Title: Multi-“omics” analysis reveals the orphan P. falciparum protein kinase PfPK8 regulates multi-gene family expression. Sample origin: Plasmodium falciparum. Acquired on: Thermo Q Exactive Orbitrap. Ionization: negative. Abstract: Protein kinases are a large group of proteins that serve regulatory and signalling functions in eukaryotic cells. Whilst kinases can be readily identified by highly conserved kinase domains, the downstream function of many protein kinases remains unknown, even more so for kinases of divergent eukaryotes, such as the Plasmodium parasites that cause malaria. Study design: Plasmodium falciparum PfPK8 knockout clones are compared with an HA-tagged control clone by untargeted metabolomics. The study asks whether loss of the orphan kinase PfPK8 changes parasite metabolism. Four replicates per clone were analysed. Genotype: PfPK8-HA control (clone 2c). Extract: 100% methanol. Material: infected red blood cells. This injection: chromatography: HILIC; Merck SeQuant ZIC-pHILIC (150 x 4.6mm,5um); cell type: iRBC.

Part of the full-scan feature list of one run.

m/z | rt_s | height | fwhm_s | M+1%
985.748 | 224 | 5.2e5 | 17 | -
810.529 | 225 | 8.8e6 | 16 | 48
325.184 | 225 | 6.8e6 | 11 | 21
339.200 | 225 | 3.2e6 | 13 | 25
808.513 | 225 | 2.8e6 | 14 | 53
761.526 | 225 | 2.1e6 | 21 | 41
392.761 | 226 | 2.5e6 | 15 | 43
673.481 | 226 | 1.1e6 | 17 | -
756.483 | 226 | 4.5e5 | 14 | -
786.529 | 227 | 9.0e6 | 15 | 43
836.542 | 227 | 4.2e6 | 16 | 37
859.534 | 227 | 2.3e6 | 14 | 53
265.148 | 227 | 1.9e6 | 10 | 14
782.498 | 227 | 1.6e6 | 15 | 48
885.549 | 227 | 1.4e6 | 13 | 47
758.499 | 227 | 1.2e6 | 17 | -
405.262 | 227 | 1.1e6 | 12 | 53
671.466 | 227 | 5.9e5 | 14 | -
1013.778 | 227 | 5.0e5 | 11 | 48
311.169 | 228 | 5.8e6 | 11 | 19
760.514 | 228 | 3.3e6 | 16 | -
297.153 | 228 | 1.6e6 | 10 | 20
394.270 | 228 | 9.7e5 | 17 | 31
883.534 | 228 | 9.3e5 | 13 | 59
416.761 | 228 | 6.9e5 | 15 | -
857.519 | 228 | 6.8e5 | 16 | 48
807.503 | 228 | 4.7e5 | 13 | -
861.550 | 229 | 4.1e6 | 15 | 44
391.753 | 229 | 1.1e6 | 14 | 49
833.518 | 229 | 1.1e6 | 14 | -
911.566 | 229 | 6.5e5 | 15 | 53
699.496 | 229 | 5.6e5 | 14 | 45
674.485 | 229 | 4.6e5 | 17 | 22
788.544 | 230 | 7.3e6 | 17 | 48
863.565 | 230 | 5.9e6 | 16 | 48
835.534 | 230 | 4.1e6 | 16 | -
311.296 | 230 | 1.4e6 | 14 | 25
283.230 | 230 | 4.6e5 | 6 | -
393.769 | 231 | 2.0e6 | 17 | 16
329.249 | 231 | 7.6e5 | 13 | 26
849.549 | 231 | 5.5e5 | 12 | 45
446.085 | 231 | 4.8e5 | 28 | -
283.264 | 234 | 3.9e7 | 21 | 20
281.249 | 234 | 3.0e7 | 14 | 20
269.249 | 234 | 3.1e6 | 14 | 18
298.047 | 234 | 2.7e6 | 35 | -
511.304 | 234 | 2.1e6 | 13 | 27
445.085 | 234 | 1.1e6 | 29 | -
163.062 | 234 | 8.3e5 | 31 | -
305.249 | 234 | 6.4e5 | 13 | 28
463.095 | 234 | 5.3e5 | 23 | -
279.233 | 235 | 3.6e6 | 16 | 20
277.217 | 235 | 1.1e6 | 15 | 18
509.288 | 235 | 8.8e5 | 11 | 36
257.239 | 235 | 7.7e5 | 19 | -
303.233 | 235 | 7.6e5 | 16 | 23
297.244 | 235 | 6.8e5 | 13 | -
241.039 | 235 | 5.9e5 | 26 | -
301.238 | 236 | 4.5e5 | 11 | -
255.233 | 237 | 3.9e7 | 29 | 18
483.273 | 237 | 1.5e6 | 12 | -
241.217 | 237 | 1.3e6 | 14 | 20
283.231 | 237 | 6.0e5 | 5 | -
736.491 | 237 | 5.2e5 | 27 | -
267.233 | 237 | 4.8e5 | 16 | 14
371.066 | 238 | 5.1e6 | 31 | -
253.217 | 238 | 1.1e6 | 15 | -
225.025 | 238 | 7.7e5 | 35 | -
285.207 | 238 | 5.1e5 | 13 | 25
299.044 | 240 | 1.5e6 | 35 | -
315.058 | 240 | 1.3e6 | 35 | 28
224.028 | 240 | 1.2e6 | 34 | -
373.064 | 240 | 9.5e5 | 33 | -
314.079 | 240 | 8.9e5 | 35 | -
269.212 | 240 | 7.7e5 | 11 | 17
223.028 | 241 | 7.3e6 | 35 | -
255.261 | 241 | 6.0e5 | 5 | -
713.493 | 241 | 5.3e5 | 50 | -
315.076 | 241 | 4.8e5 | 35 | -
283.297 | 241 | 4.6e5 | 5 | -
91.022 | 241 | 4.5e5 | 27 | -
372.066 | 242 | 1.7e6 | 32 | -
389.076 | 242 | 1.1e6 | 31 | 34
271.192 | 242 | 7.6e5 | 11 | 20
213.186 | 243 | 4.8e5 | 10 | -
868.571 | 243 | 4.5e5 | 21 | -
663.521 | 244 | 6.5e5 | 30 | -
149.009 | 244 | 4.8e5 | 34 | -
297.047 | 245 | 1.1e7 | 35 | -
165.041 | 245 | 4.4e6 | 38 | -
313.079 | 245 | 3.2e6 | 36 | -
818.555 | 245 | 2.1e6 | 59 | 55
199.170 | 245 | 2.0e6 | 10 | 12
742.539 | 245 | 1.2e6 | 191 | 51
257.176 | 245 | 1.1e6 | 9 | 14
844.570 | 245 | 1.0e6 | 43 | 52
816.540 | 245 | 1.0e6 | 29 | 45
738.508 | 245 | 9.4e5 | 46 | -
842.555 | 245 | 8.6e5 | 31 | 46
637.504 | 245 | 7.4e5 | 29 | -
793.546 | 245 | 6.6e5 | 60 | -
806.554 | 245 | 6.5e5 | 57 | -
665.536 | 245 | 6.4e5 | 25 | 46
255.197 | 245 | 6.3e5 | 9 | 21
299.186 | 245 | 4.7e5 | 8 | 14
846.586 | 245 | 1.4e6 | 77 | 48
740.524 | 245 | 1.2e6 | 51 | -
764.520 | 245 | 8.6e5 | 36 | -
166.040 | 245 | 4.7e5 | 32 | 17
639.519 | 245 | 4.5e5 | 23 | -
714.508 | 246 | 1.3e6 | 49 | 46
712.492 | 246 | 1.1e6 | 44 | -
766.535 | 246 | 7.7e5 | 66 | 44
241.181 | 246 | 4.5e5 | 10 | 23
792.541 | 247 | 1.5e6 | 54 | -
243.160 | 247 | 1.3e6 | 10 | 16
253.075 | 247 | 6.5e5 | 16 | -
285.171 | 247 | 4.8e5 | 10 | 22
185.155 | 250 | 4.9e5 | 10 | -
239.060 | 251 | 6.9e6 | 41 | -
240.060 | 251 | 1.2e6 | 37 | -
229.145 | 252 | 1.5e6 | 9 | 13
227.165 | 252 | 5.8e5 | 8 | 14
741.528 | 252 | 5.0e5 | 78 | -
820.571 | 253 | 6.2e6 | 104 | 47
848.601 | 253 | 1.4e6 | 178 | -
241.056 | 253 | 7.3e5 | 37 | -
171.139 | 254 | 1.5e6 | 10 | 12
271.155 | 254 | 4.8e5 | 12 | 21
716.523 | 256 | 2.3e6 | 199 | 44
794.555 | 256 | 1.3e6 | 69 | 46
403.306 | 257 | 1.5e6 | 29 | 28
375.275 | 257 | 1.3e6 | 27 | -
599.320 | 257 | 8.5e5 | 15 | 38
213.150 | 257 | 6.2e5 | 9 | 16
215.129 | 258 | 1.7e6 | 9 | 12
597.305 | 258 | 4.7e5 | 14 | 42
157.123 | 260 | 3.4e6 | 10 | 10
205.160 | 264 | 8.2e5 | 59 | -
849.607 | 265 | 7.6e5 | 168 | -
199.134 | 268 | 5.8e5 | 9 | 15
201.113 | 269 | 2.1e6 | 8 | 12
299.223 | 269 | 4.5e5 | 8 | 17
143.108 | 269 | 1.5e6 | 14 | 9
114.936 | 275 | 9.9e5 | 29 | -
109.004 | 277 | 1.2e6 | 39 | -
285.207 | 277 | 5.4e5 | 9 | 15
185.118 | 278 | 5.2e5 | 9 | -
114.936 | 279 | 9.9e5 | 11 | -
187.098 | 280 | 2.2e6 | 8 | 10
129.092 | 282 | 6.8e5 | 11 | 11
135.092 | 284 | 4.7e5 | 6 | -
171.103 | 285 | 8.9e5 | 8 | 12
271.191 | 285 | 6.7e5 | 6 | 19
215.093 | 285 | 5.7e5 | 8 | 14
313.119 | 285 | 5.3e5 | 7 | 21
452.280 | 285 | 5.1e5 | 9 | 25
316.657 | 286 | 1.6e6 | 5 | 34
173.082 | 286 | 1.5e6 | 6 | 14
364.820 | 286 | 8.3e5 | 4 | 53
257.176 | 286 | 6.5e5 | 5 | 15
237.125 | 286 | 5.3e5 | 8 | 16
371.219 | 287 | 8.4e6 | 5 | 18
528.267 | 287 | 7.4e6 | 5 | 26
185.106 | 287 | 4.3e6 | 5 | 20
474.236 | 287 | 3.5e6 | 5 | 27
634.321 | 287 | 2.8e6 | 5 | 34
677.497 | 287 | 2.4e6 | 6 | 41
739.499 | 287 | 2.2e6 | 6 | 50
236.614 | 287 | 1.8e6 | 5 | 18
370.235 | 287 | 1.4e6 | 6 | -
115.076 | 287 | 1.0e6 | 5 | -
547.733 | 287 | 9.4e5 | 5 | 59
159.066 | 287 | 9.3e5 | 6 | -
298.190 | 287 | 9.2e5 | 6 | 36
229.144 | 287 | 9.0e5 | 5 | -
498.257 | 287 | 8.6e5 | 5 | 31
243.160 | 287 | 8.0e5 | 5 | 12
101.061 | 287 | 7.1e5 | 6 | -
391.209 | 287 | 6.3e5 | 5 | -
468.246 | 287 | 5.9e5 | 5 | 20
454.231 | 287 | 5.9e5 | 5 | 23
157.087 | 287 | 5.7e5 | 5 | -
296.797 | 287 | 4.9e5 | 5 | 52
451.329 | 288 | 5.0e6 | 6 | 28
487.306 | 288 | 3.5e6 | 9 | 27
513.329 | 288 | 2.3e6 | 6 | -
514.327 | 288 | 1.6e6 | 7 | 28
215.129 | 288 | 6.5e5 | 6 | -
127.040 | 289 | 5.3e5 | 35 | -
713.474 | 290 | 9.0e5 | 8 | -
129.056 | 290 | 7.1e5 | 21 | -
740.523 | 294 | 6.3e5 | 140 | -
257.151 | 295 | 7.8e5 | 17 | 12
109.004 | 327 | 1.1e6 | 16 | -
109.004 | 339 | 1.0e6 | 9 | -
382.173 | 339 | 6.5e5 | 52 | 20
109.004 | 354 | 1.0e6 | 14 | -
109.004 | 376 | 1.3e6 | 21 | -
415.183 | 385 | 5.9e5 | 64 | -
